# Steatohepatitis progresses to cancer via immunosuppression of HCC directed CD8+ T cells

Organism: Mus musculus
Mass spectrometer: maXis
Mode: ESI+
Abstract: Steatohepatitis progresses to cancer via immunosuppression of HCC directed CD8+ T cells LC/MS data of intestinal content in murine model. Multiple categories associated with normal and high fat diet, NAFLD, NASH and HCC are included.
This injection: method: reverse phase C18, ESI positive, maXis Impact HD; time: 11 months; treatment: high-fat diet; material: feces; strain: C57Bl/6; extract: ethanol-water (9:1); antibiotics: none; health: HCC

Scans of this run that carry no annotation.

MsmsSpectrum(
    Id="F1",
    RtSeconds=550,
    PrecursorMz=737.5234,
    mz=[245.2242,263.2386,335.1655,382.2458,383.2435,386.2588,409.2028,559.3852,560.3840,563.3986],
    abundance=[40,63,59,50,100,65,39,40,82,42]
)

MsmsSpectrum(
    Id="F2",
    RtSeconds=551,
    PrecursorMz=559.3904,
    mz=[263.2356,335.1741,382.2520,383.2403,383.7433,386.2594,409.2029,557.3804,557.4490,559.3951],
    abundance=[15,20,18,16,16,12,20,100,14,22]
)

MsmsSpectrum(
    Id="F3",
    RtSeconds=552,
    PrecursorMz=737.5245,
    mz=[263.2370,335.1644,382.7416,383.2458,384.2404,386.2578,409.2034,559.3902,560.3856,563.3975],
    abundance=[75,100,38,99,46,44,70,33,60,45]
)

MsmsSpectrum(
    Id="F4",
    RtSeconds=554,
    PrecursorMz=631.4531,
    mz=[149.0934,235.1708,283.3063,319.2173,451.3171,613.4448,628.4131,629.3223,629.4305,631.4532],
    abundance=[4,4,4,4,5,8,4,4,41,100]
)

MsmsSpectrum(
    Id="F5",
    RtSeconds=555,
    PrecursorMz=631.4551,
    mz=[175.1463,323.2668,340.2214,451.8030,515.3297,534.2487,613.4465,628.4188,629.4399,631.4540],
    abundance=[3,4,3,4,3,3,5,8,31,100]
)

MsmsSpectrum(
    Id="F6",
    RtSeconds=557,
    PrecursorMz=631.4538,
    mz=[195.0956,277.2173,417.2278,611.4201,613.4369,613.4595,614.4579,628.4159,629.4412,631.4547],
    abundance=[3,4,3,4,5,5,5,5,33,100]
)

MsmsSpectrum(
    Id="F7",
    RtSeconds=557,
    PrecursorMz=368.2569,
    mz=[131.0007,197.1201,206.1316,213.0819,233.2247,325.1970,337.2024,343.2127,366.2684,368.2563],
    abundance=[16,19,10,10,12,24,20,16,22,100]
)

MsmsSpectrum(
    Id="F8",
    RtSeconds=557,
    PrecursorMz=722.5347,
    mz=[337.2069,368.2593,368.7615,374.2561,374.7590,377.2651,545.3950,545.9002,551.3945,551.8916],
    abundance=[34,36,29,100,35,41,30,36,28,18]
)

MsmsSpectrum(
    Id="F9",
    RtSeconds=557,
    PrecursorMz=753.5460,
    mz=[222.1265,337.2016,369.2097,374.2598,399.2663,399.7739,400.2672,576.4079,576.9069,577.4093],
    abundance=[27,17,16,28,100,28,17,58,25,20]
)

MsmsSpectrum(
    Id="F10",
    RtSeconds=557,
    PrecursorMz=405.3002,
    mz=[95.0834,135.1178,145.1035,163.1579,188.1515,189.1644,201.1622,313.2486,403.3497,405.3029],
    abundance=[36,33,29,25,25,16,33,39,20,100]
)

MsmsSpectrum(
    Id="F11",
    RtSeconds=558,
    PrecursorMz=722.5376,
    mz=[337.2067,368.2619,368.7584,374.2579,374.7542,377.2706,545.4011,545.9039,546.4020,551.3952],
    abundance=[44,26,31,100,43,55,70,40,33,30]
)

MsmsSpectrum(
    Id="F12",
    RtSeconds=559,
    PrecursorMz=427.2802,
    mz=[155.1440,190.0415,197.0790,248.1395,372.2942,374.2596,375.2660,407.1898,425.2769,427.2840],
    abundance=[5,5,5,13,5,28,5,5,10,100]
)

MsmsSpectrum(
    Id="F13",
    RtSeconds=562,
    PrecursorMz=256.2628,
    mz=[83.0876,130.9950,161.0699,176.9984,177.1672,189.9878,190.0368,237.2228,239.2392,256.2647],
    abundance=[6,10,7,6,6,6,6,5,5,100]
)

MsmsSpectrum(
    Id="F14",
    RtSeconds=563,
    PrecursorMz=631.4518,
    mz=[117.0691,163.1457,245.2277,299.2001,452.7995,612.4408,613.4521,628.4318,629.4364,631.4542],
    abundance=[3,3,2,2,2,3,5,5,25,100]
)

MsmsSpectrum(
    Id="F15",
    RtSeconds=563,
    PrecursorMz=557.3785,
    mz=[106.0507,109.1022,277.2170,314.1659,369.3365,541.3862,554.4059,555.3676,555.4367,557.3773],
    abundance=[5,6,5,5,5,5,5,12,6,100]
)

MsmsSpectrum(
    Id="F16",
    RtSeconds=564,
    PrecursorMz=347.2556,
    mz=[112.0241,149.0153,191.1438,223.0438,295.1917,313.2039,321.1936,331.2204,332.2227,347.2564],
    abundance=[3,2,3,6,2,2,2,3,2,100]
)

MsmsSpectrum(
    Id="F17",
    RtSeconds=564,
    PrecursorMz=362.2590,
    mz=[95.0849,131.0011,149.0103,167.0216,197.1169,319.1890,331.2137,337.2030,360.3634,362.2604],
    abundance=[13,12,17,12,16,13,20,21,11,100]
)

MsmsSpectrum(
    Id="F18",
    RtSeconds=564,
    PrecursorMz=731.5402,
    mz=[374.2580,374.7581,377.2655,378.2721,379.2685,399.2686,479.6536,551.4047,551.8998,552.4002],
    abundance=[25,14,100,21,7,6,6,9,21,6]
)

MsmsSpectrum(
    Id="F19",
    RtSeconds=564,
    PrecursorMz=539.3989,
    mz=[197.1186,206.1220,359.2450,360.2463,362.2621,374.2632,374.7645,501.3939,536.3597,539.3960],
    abundance=[47,44,44,53,100,98,34,33,41,57]
)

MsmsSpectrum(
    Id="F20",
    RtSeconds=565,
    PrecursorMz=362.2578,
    mz=[130.9965,193.0001,223.0576,243.0163,313.2039,314.1745,331.2211,337.1990,360.3611,362.2593],
    abundance=[13,6,5,6,6,5,8,18,7,100]
)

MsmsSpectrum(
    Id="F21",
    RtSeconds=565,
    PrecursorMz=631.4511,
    mz=[171.1080,303.1916,593.4396,595.4351,611.4297,613.4368,614.4358,628.4255,629.4397,631.4551],
    abundance=[6,6,5,7,5,10,6,12,39,100]
)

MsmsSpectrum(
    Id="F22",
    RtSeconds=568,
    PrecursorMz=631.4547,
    mz=[95.0887,247.1318,296.1562,375.2670,611.4256,613.4490,614.4504,628.4232,629.4399,631.4542],
    abundance=[3,3,2,3,3,6,4,6,50,100]
)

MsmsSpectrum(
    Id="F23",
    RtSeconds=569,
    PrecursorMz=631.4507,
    mz=[336.2336,595.4305,611.4312,612.4211,613.4379,614.4493,616.4487,628.4187,629.4390,631.4536],
    abundance=[3,6,6,4,8,6,4,18,36,100]
)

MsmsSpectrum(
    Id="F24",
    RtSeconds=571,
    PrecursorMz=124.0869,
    mz=[106.0704,124.0892],
    abundance=[6,100]
)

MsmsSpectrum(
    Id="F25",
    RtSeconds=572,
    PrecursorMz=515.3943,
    mz=[142.0255,231.1434,313.2038,331.2187,350.2576,350.7568,351.2619,387.2388,513.3522,515.3917],
    abundance=[12,19,8,18,100,35,9,14,17,23]
)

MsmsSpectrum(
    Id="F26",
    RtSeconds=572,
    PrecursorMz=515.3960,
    mz=[142.0244,223.0493,231.1431,313.2038,331.2149,332.2180,350.2592,350.7616,513.3554,515.3973],
    abundance=[7,7,15,14,20,6,100,43,8,29]
)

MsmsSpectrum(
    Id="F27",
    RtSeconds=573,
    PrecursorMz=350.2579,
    mz=[130.9981,149.0157,223.0471,239.2392,295.1918,313.2012,331.2167,332.2234,348.2597,350.2574],
    abundance=[8,6,13,8,5,13,35,6,10,100]
)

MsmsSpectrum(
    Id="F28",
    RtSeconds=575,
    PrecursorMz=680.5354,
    mz=[313.2048,331.2168,350.2586,350.7594,351.2627,353.2663,354.2689,515.3965,515.8976,516.3994],
    abundance=[6,5,43,13,5,100,14,42,15,5]
)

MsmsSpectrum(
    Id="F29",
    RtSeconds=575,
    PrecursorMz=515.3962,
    mz=[131.0018,231.1429,313.2069,331.2151,350.2572,350.7586,351.2622,387.2424,513.3604,515.3951],
    abundance=[8,14,11,15,100,31,13,6,12,22]
)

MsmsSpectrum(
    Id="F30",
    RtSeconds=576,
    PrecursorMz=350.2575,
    mz=[112.0277,130.9999,223.0469,231.1451,313.2027,313.2722,314.2032,331.2154,348.2614,350.2580],
    abundance=[10,10,10,11,20,10,8,58,15,100]
)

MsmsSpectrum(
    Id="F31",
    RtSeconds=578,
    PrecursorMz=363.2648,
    mz=[112.0262,167.0345,223.0506,231.1451,244.1505,313.1957,331.2135,339.2193,357.2289,363.2657],
    abundance=[6,5,11,9,5,5,12,8,5,100]
)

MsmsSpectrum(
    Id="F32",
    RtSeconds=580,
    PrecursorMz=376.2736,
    mz=[112.0296,223.0510,244.1480,247.2381,265.2538,321.2080,339.2179,357.2326,357.2943,376.2746],
    abundance=[4,7,7,2,7,4,6,4,2,100]
)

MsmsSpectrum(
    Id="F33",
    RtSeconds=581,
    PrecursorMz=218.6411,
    mz=[83.0860,95.0827,113.8962,121.1004,131.0000,135.1175,149.0117,167.0229,207.1332,216.1428],
    abundance=[19,19,12,16,66,17,64,24,100,26]
)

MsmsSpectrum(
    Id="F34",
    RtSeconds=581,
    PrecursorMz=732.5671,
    mz=[112.0281,244.1504,339.2178,376.2742,376.7751,379.2817,380.2838,554.4209,554.9217,555.4235],
    abundance=[6,11,7,58,28,100,17,36,18,10]
)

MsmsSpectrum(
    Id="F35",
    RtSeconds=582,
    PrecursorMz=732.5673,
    mz=[244.1515,339.2198,376.2737,376.7755,377.2783,379.2813,380.2849,554.4208,554.9211,555.4263],
    abundance=[13,9,37,24,7,100,16,38,22,9]
)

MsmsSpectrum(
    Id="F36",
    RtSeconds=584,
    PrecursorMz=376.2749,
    mz=[112.0278,121.0343,130.9993,149.0116,223.0472,244.1564,321.2087,339.2209,357.2290,376.2726],
    abundance=[12,6,11,8,10,14,12,55,19,100]
)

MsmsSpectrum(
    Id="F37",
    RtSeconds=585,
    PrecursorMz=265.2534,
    mz=[81.0695,95.0802,112.1194,121.0991,135.1156,164.9851,246.2291,247.2409,248.2496,265.2545],
    abundance=[8,7,5,13,14,5,7,18,9,100]
)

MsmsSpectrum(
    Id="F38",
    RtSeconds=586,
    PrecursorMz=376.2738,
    mz=[112.0270,131.0005,207.1312,223.0473,244.1544,339.2188,339.2876,340.2275,357.2325,376.2753],
    abundance=[11,8,6,9,15,37,8,6,19,100]
)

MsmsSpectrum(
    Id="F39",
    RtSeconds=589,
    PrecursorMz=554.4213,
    mz=[244.1512,339.2205,340.2234,357.2289,376.2741,376.7754,377.2769,377.7769,378.2740,554.4196],
    abundance=[11,15,4,5,100,41,9,4,4,20]
)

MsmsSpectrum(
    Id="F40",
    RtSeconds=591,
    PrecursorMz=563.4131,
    mz=[247.2437,265.2540,339.2868,383.7609,385.2608,385.7634,386.2626,387.2576,411.2177,413.2255],
    abundance=[15,23,18,19,100,33,36,16,26,18]
)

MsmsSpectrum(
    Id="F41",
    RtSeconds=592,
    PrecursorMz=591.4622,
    mz=[277.2155,387.3175,401.3425,459.3488,473.3684,555.4377,573.4498,575.4627,589.4448,591.4533],
    abundance=[75,43,46,44,44,45,85,44,100,100]
)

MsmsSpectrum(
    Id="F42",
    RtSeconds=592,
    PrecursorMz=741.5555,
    mz=[265.2529,380.2845,381.2872,385.2610,385.7634,413.2207,562.4069,563.4086,563.9100,564.4076],
    abundance=[47,39,44,100,46,50,39,91,70,48]
)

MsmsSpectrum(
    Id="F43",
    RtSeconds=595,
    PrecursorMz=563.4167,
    mz=[99.0798,247.2408,266.2546,355.1941,385.2606,385.7681,386.2591,413.2240,560.3810,561.3917],
    abundance=[14,14,19,21,100,32,21,41,15,19]
)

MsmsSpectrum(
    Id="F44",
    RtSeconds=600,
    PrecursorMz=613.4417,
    mz=[279.2278,316.1992,317.2121,557.4544,596.4290,597.4426,610.3414,611.3513,611.4260,613.4404],
    abundance=[4,3,7,3,5,4,3,4,18,100]
)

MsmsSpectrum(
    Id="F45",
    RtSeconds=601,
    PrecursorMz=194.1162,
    mz=[81.0670,89.0661,123.0823,135.0431,136.0482,151.0959,165.0678,194.1169],
    abundance=[18,13,5,27,10,10,8,100]
)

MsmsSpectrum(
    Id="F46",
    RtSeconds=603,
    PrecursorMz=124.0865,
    mz=[79.0516,80.0494,83.0631,124.0845],
    abundance=[9,9,14,100]
)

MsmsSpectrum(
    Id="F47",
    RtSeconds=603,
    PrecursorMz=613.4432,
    mz=[120.0843,277.2127,318.2215,319.2179,359.2935,513.3538,597.4506,610.4750,611.4252,613.4448],
    abundance=[7,5,6,7,4,6,8,4,20,100]
)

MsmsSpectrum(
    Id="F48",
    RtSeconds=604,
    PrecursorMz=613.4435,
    mz=[107.0848,173.1338,207.1325,235.1260,253.0428,260.1270,317.1554,610.4100,611.4348,613.4417],
    abundance=[4,4,3,4,3,3,3,6,14,100]
)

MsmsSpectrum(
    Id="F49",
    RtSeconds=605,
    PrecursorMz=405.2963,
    mz=[95.0843,171.1383,178.1238,184.0753,265.2542,318.2011,383.8594,385.4587,385.7602,405.2977],
    abundance=[11,36,8,31,8,10,7,8,10,100]
)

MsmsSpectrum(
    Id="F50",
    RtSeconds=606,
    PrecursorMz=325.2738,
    mz=[135.1182,153.1341,169.1196,177.1657,245.2280,277.2180,279.2335,280.2316,297.2461,325.2766],
    abundance=[16,20,23,19,20,20,62,23,23,100]
)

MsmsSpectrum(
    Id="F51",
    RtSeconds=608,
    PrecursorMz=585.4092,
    mz=[207.1194,245.0727,353.3336,383.7644,417.3395,568.4123,582.3955,583.4011,583.4674,585.4133],
    abundance=[4,4,5,4,5,4,6,14,14,100]
)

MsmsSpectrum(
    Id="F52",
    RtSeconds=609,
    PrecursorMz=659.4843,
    mz=[277.2079,279.1805,345.2094,467.8020,639.4355,656.4070,656.4907,657.3627,657.4645,659.4863],
    abundance=[4,5,3,4,4,3,9,5,39,100]
)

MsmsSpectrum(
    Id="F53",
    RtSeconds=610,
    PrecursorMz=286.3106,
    mz=[85.0979,101.0563,159.1131,241.1523,284.2707,284.3067,286.3120],
    abundance=[10,7,9,4,6,14,100]
)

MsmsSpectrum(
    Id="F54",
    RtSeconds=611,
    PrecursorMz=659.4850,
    mz=[173.1397,279.2328,286.9911,536.8640,641.3707,642.4745,656.4403,656.4867,657.4662,659.4811],
    abundance=[7,6,5,5,5,5,6,5,54,100]
)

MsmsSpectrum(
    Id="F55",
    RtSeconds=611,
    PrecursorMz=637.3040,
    mz=[163.0155,227.0477,337.0236,338.0282,393.0813,525.1836,581.2426,582.2468,635.4242,637.3044],
    abundance=[5,5,27,5,12,18,55,24,5,100]
)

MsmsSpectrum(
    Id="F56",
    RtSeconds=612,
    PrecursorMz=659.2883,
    mz=[135.1152,319.2095,389.2559,639.4610,640.4395,642.7979,655.4620,656.4625,657.4749,659.2886],
    abundance=[1,1,1,1,2,1,2,5,14,100]
)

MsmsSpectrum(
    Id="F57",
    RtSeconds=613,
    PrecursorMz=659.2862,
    mz=[337.2762,514.2874,559.3018,560.4949,639.4597,640.4619,643.5023,656.4617,657.4697,659.2860],
    abundance=[1,1,1,1,1,1,1,1,12,100]
)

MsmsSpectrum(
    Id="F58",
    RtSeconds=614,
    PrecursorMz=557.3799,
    mz=[101.0625,159.0821,219.0985,301.2089,539.3747,539.4406,554.2736,555.3688,555.4068,557.3803],
    abundance=[4,4,4,6,5,7,5,11,6,100]
)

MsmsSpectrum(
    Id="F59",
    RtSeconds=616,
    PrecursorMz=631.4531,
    mz=[319.2169,331.2116,337.0288,393.0823,581.2385,611.4141,613.4437,628.4360,629.4378,631.4523],
    abundance=[8,9,7,8,13,8,10,12,75,100]
)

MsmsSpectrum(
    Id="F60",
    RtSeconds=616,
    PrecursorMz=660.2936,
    mz=[166.0919,263.1590,319.2241,379.2462,639.4702,641.4803,656.4487,657.4674,658.4705,660.2895],
    abundance=[4,8,4,5,4,4,4,75,23,100]
)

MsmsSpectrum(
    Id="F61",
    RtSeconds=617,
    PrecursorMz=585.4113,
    mz=[217.2091,235.1414,364.2572,365.2711,397.3763,568.4039,582.4039,583.3537,583.3959,585.4135],
    abundance=[5,4,4,5,3,4,4,4,11,100]
)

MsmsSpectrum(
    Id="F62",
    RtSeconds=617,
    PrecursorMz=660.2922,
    mz=[95.0881,133.1014,207.1382,247.1290,369.1894,639.4469,656.4747,657.4661,658.4716,660.2901],
    abundance=[4,4,5,4,4,5,3,64,27,100]
)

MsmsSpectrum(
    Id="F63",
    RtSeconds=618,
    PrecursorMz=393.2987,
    mz=[174.9884,185.0350,331.1759,341.2358,349.1809,354.1891,367.1976,372.2064,391.2835,393.2971],
    abundance=[8,5,15,5,12,7,9,10,18,100]
)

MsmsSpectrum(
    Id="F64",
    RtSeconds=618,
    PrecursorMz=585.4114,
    mz=[126.0216,145.0941,163.1525,195.1346,277.2149,571.4376,582.3804,582.4590,583.3960,585.4120],
    abundance=[4,3,4,3,5,3,4,3,15,100]
)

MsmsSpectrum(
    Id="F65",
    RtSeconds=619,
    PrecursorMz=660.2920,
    mz=[191.1087,391.1679,639.4564,641.4703,643.4387,657.2955,657.3890,657.4726,658.4721,660.2894],
    abundance=[6,7,14,16,8,8,9,99,53,100]
)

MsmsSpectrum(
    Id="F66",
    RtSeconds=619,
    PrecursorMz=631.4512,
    mz=[175.1440,189.0869,331.2190,613.4149,613.4484,615.4566,616.4465,628.4427,629.4442,631.4561],
    abundance=[5,4,9,5,10,6,5,8,62,100]
)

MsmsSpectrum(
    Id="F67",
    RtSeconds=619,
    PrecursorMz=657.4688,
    mz=[121.1025,316.1966,379.2422,623.4598,637.3041,637.4833,641.4669,654.4471,655.4560,657.4714],
    abundance=[8,6,6,6,11,7,7,7,37,100]
)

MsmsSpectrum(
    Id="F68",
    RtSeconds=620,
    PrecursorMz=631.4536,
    mz=[121.1008,333.2038,351.2123,611.4426,613.4398,628.4100,629.3553,629.4334,629.5057,631.4525],
    abundance=[6,7,11,6,18,6,5,65,8,100]
)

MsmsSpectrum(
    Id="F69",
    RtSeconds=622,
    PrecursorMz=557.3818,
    mz=[95.0862,279.1566,335.2380,351.2954,426.2999,541.3769,555.3027,555.3701,555.4376,557.3786],
    abundance=[6,6,6,5,8,7,7,11,9,100]
)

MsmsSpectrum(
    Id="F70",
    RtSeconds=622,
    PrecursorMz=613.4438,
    mz=[175.1116,317.2090,336.1826,441.3348,595.4223,610.3607,610.4168,611.3662,611.4226,613.4426],
    abundance=[1,2,1,2,2,1,3,1,17,100]
)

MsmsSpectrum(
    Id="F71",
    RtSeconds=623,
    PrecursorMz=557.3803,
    mz=[107.0860,167.1069,221.1505,307.1736,309.1942,426.3256,513.3873,523.4447,555.3986,557.3804],
    abundance=[6,5,6,6,5,6,7,6,11,100]
)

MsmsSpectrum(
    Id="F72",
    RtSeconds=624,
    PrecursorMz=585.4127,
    mz=[144.0735,145.0880,183.0473,347.2597,434.3344,582.3781,582.4734,583.3988,583.4661,585.4153],
    abundance=[3,4,3,4,3,6,5,18,10,100]
)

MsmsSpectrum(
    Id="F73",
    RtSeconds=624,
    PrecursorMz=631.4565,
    mz=[305.2546,337.0244,352.3138,611.4430,613.4362,614.4621,615.4545,628.4362,629.4385,631.4521],
    abundance=[6,7,6,10,18,6,12,6,85,100]
)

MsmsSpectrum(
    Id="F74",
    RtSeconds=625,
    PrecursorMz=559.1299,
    mz=[219.1405,317.2018,339.2869,355.0708,539.4503,541.3858,557.3009,557.3794,557.4521,559.1320],
    abundance=[4,3,3,3,4,5,5,85,22,100]
)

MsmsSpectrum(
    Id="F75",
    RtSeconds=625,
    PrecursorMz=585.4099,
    mz=[134.1063,174.1326,185.0769,344.2198,364.2552,569.4315,582.4324,583.3947,583.4657,585.4091],
    abundance=[4,4,4,4,4,4,10,19,4,100]
)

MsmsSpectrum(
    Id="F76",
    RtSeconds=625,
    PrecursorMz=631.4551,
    mz=[243.1053,244.1809,289.2226,611.4353,613.4409,614.4594,628.4280,629.3449,629.4390,631.4519],
    abundance=[8,7,6,9,16,7,14,6,44,100]
)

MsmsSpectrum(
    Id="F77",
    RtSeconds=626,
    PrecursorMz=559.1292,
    mz=[132.0853,266.2163,373.0898,457.3016,522.4334,541.4393,556.4482,557.3817,557.4552,559.1303],
    abundance=[5,5,9,5,5,6,5,76,38,100]
)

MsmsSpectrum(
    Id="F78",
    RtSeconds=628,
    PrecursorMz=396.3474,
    mz=[86.0961,87.1015,132.1023,133.1041,222.1594,265.2532,350.3392,378.3394,394.3026,396.3490],
    abundance=[70,13,100,11,5,6,19,14,6,71]
)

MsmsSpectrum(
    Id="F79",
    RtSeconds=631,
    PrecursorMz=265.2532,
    mz=[83.0845,97.1008,121.0999,143.0675,151.1481,165.1607,167.1337,210.1077,247.2402,265.2543],
    abundance=[10,8,9,8,10,14,8,11,19,100]
)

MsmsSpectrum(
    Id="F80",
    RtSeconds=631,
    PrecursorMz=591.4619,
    mz=[421.3614,459.3451,473.3540,555.4445,573.4506,574.4409,588.4310,589.3847,589.4384,591.4531],
    abundance=[26,21,19,17,57,25,26,17,100,79]
)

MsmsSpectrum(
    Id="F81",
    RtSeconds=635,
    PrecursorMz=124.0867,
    mz=[80.0479,124.0865],
    abundance=[10,100]
)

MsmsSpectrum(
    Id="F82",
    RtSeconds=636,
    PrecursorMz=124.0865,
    mz=[83.0612,124.0883],
    abundance=[5,100]
)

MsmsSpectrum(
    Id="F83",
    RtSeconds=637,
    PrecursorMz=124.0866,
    mz=[80.0496,124.0871],
    abundance=[3,100]
)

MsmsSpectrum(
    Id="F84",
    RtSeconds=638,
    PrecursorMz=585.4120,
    mz=[96.0464,241.1986,364.2499,470.3364,567.3954,569.4199,582.4650,583.3967,583.4579,585.4111],
    abundance=[3,3,3,4,4,3,5,12,4,100]
)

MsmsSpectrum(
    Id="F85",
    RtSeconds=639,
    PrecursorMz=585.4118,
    mz=[119.0870,173.1294,272.2085,288.2109,291.1483,403.7704,526.3780,583.4052,583.4764,585.4117],
    abundance=[4,4,4,4,4,4,3,8,13,100]
)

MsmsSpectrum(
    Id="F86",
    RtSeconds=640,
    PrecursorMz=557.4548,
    mz=[95.0850,173.1371,341.2371,391.3646,447.3423,513.3863,539.4526,555.3853,555.4911,557.4508],
    abundance=[13,10,9,14,8,10,12,15,9,100]
)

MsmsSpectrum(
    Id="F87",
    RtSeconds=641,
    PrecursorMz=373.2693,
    mz=[128.0732,129.0685,175.1439,285.2471,288.1758,301.0671,351.1933,355.0575,360.9192,373.2713],
    abundance=[6,5,5,6,5,5,6,6,6,100]
)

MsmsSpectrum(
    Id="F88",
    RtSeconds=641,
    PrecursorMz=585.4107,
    mz=[95.0831,139.0361,447.3127,493.3770,567.4016,569.4067,582.4610,583.3939,583.4647,585.4122],
    abundance=[3,3,3,3,4,3,12,14,4,100]
)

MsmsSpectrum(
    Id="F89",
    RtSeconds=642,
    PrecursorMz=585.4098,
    mz=[95.0845,187.1534,313.2797,435.3107,522.3585,564.4012,568.4013,582.4517,583.3852,585.4089],
    abundance=[4,4,4,4,6,4,4,14,11,100]
)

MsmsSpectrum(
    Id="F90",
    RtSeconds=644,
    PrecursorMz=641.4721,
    mz=[247.1302,264.2690,318.2136,336.2304,481.2208,602.4941,638.4368,639.4585,639.5304,641.4726],
    abundance=[4,3,3,3,3,3,8,37,3,100]
)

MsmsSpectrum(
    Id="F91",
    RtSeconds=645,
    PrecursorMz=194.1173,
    mz=[135.0450,194.1170],
    abundance=[35,100]
)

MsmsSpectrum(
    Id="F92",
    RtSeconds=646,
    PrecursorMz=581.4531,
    mz=[277.2165,281.1886,319.2614,426.3164,472.3735,487.3836,568.5377,578.4119,579.4276,581.4554],
    abundance=[10,11,17,13,9,10,9,15,18,100]
)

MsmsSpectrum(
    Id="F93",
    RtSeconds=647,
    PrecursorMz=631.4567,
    mz=[119.0873,133.0989,135.0883,247.1335,251.1285,263.1342,365.2326,447.3187,629.4387,631.4606],
    abundance=[13,16,11,16,16,16,22,11,58,100]
)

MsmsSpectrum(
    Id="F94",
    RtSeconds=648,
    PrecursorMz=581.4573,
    mz=[107.0828,167.1102,173.1283,241.1530,277.2171,305.2467,423.3021,567.4045,579.4103,581.4506],
    abundance=[20,22,23,24,31,25,29,21,25,100]
)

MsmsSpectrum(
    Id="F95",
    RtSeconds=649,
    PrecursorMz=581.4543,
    mz=[167.1044,207.2071,277.2163,312.2281,401.3364,413.3248,545.4490,579.4005,579.4362,581.4514],
    abundance=[12,11,12,12,15,13,14,19,13,100]
)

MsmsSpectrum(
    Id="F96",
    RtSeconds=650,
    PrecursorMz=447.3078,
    mz=[139.0703,147.1165,272.1803,337.0447,400.3255,427.3629,428.3657,433.2912,445.3952,447.3082],
    abundance=[9,13,9,13,9,10,11,11,12,100]
)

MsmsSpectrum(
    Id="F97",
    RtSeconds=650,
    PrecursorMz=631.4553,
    mz=[121.1035,147.1149,307.1853,335.2239,339.1661,345.2284,442.6996,629.3982,629.4371,631.4571],
    abundance=[15,8,9,9,8,8,9,14,22,100]
)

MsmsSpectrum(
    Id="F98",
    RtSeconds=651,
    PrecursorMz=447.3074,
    mz=[97.0864,118.0888,123.0584,165.0892,360.0130,381.3003,427.3659,429.3773,445.3593,447.3064],
    abundance=[11,11,11,14,11,14,17,14,12,100]
)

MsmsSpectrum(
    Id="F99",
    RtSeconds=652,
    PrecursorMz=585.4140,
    mz=[213.1536,303.2363,312.2386,568.3912,582.4517,583.3467,583.3929,583.4379,583.4728,585.4139],
    abundance=[3,3,3,3,5,3,7,3,4,100]
)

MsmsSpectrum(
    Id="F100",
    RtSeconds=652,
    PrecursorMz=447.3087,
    mz=[81.0698,121.0988,201.0086,284.1617,359.1917,377.9545,400.3007,445.3182,445.3615,447.3048],
    abundance=[10,11,8,8,12,9,10,19,12,100]
)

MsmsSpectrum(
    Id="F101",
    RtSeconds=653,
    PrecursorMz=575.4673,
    mz=[177.1660,277.2242,389.3428,391.3584,557.4551,558.4459,559.4663,573.3949,573.4482,575.4626],
    abundance=[17,15,22,36,87,24,25,19,71,100]
)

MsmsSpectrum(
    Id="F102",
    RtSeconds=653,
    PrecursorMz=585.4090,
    mz=[131.0822,169.0836,186.9460,430.3680,449.3365,511.7147,582.4673,583.4062,583.4658,585.4123],
    abundance=[3,3,3,3,3,3,5,13,8,100]
)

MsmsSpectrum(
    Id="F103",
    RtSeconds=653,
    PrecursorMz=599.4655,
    mz=[95.0829,279.2332,299.1855,581.4587,583.4733,585.8653,596.4271,597.3683,597.4511,599.4730],
    abundance=[11,17,10,30,10,11,19,12,100,58]
)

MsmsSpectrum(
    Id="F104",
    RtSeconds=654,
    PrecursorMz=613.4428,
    mz=[257.0959,261.1625,333.2048,335.2148,535.3591,577.7698,595.4330,610.5167,611.4255,613.4413],
    abundance=[2,1,3,2,2,2,2,1,7,100]
)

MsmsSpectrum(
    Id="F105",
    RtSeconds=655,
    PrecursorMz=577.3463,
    mz=[277.2151,319.2598,389.3400,391.3605,461.3585,557.4557,559.4729,575.3869,575.4644,577.3497],
    abundance=[6,6,6,5,6,24,7,5,22,100]
)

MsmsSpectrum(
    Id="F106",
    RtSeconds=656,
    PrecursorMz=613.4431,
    mz=[137.1346,163.1545,335.1964,337.1677,412.7040,595.4360,597.4436,610.3602,611.4174,613.4418],
    abundance=[2,2,2,2,2,5,3,2,7,100]
)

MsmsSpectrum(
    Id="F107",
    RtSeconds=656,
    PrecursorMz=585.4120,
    mz=[159.1159,253.1957,305.2465,309.2990,399.7702,549.4677,559.4958,582.4523,583.4587,585.4125],
    abundance=[4,3,4,3,3,3,3,8,6,100]
)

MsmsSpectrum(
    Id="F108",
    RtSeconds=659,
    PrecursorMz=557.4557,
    mz=[117.0679,197.0800,225.0537,237.1094,359.2909,391.3572,554.3823,555.3663,555.4355,557.4564],
    abundance=[7,30,7,7,8,7,7,29,11,100]
)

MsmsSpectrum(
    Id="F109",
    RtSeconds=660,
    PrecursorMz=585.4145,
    mz=[121.1059,184.0714,285.2567,509.3207,567.4099,582.4159,583.3779,583.4255,583.4633,585.4120],
    abundance=[3,4,3,5,5,4,4,7,10,100]
)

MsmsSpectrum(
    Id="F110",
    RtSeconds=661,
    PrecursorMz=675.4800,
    mz=[193.1587,231.2056,247.1299,309.1696,318.2195,335.1514,672.4624,673.4200,673.4905,675.4835],
    abundance=[12,11,13,19,11,23,39,13,72,100]
)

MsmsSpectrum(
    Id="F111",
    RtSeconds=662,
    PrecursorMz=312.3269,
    mz=[88.0718,128.0242,140.0730,161.1369,175.0342,191.0991,214.2317,265.2192,270.2782,312.3232],
    abundance=[12,6,12,7,8,7,8,7,7,100]
)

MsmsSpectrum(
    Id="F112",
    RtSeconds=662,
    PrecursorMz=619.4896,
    mz=[121.0997,125.0934,264.2709,277.2106,583.4629,601.4925,616.4645,617.4201,617.4720,619.4899],
    abundance=[12,20,13,13,16,19,50,23,100,33]
)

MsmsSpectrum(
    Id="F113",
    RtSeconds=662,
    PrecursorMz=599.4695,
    mz=[255.2206,277.2150,413.3454,417.3892,488.3832,581.4656,583.4740,596.4398,597.4464,597.6984],
    abundance=[14,16,18,11,12,26,14,18,100,12]
)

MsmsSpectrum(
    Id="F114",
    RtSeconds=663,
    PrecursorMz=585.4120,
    mz=[121.1016,257.1270,271.1433,299.1378,300.1466,441.3596,582.4657,583.3997,583.4368,585.4135],
    abundance=[7,6,9,70,7,6,13,6,8,100]
)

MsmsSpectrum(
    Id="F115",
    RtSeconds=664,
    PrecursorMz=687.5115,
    mz=[250.2337,335.2218,346.2486,645.5695,684.4741,684.5203,685.4086,685.4541,685.5057,687.5128],
    abundance=[12,14,16,11,28,22,14,32,69,100]
)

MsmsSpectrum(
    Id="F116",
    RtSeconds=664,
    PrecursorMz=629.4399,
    mz=[215.1499,221.1152,231.1146,247.1335,263.1216,264.2644,318.2167,335.2198,626.4306,627.4513],
    abundance=[39,43,26,28,49,30,40,44,52,100]
)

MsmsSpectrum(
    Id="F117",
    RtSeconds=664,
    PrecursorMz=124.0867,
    mz=[83.0620,124.0865],
    abundance=[5,100]
)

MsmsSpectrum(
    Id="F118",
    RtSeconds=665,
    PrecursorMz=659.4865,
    mz=[101.0741,111.1238,169.0989,317.1622,514.3561,639.4718,641.4636,656.4556,657.4697,659.4852],
    abundance=[6,7,7,11,6,7,13,14,53,100]
)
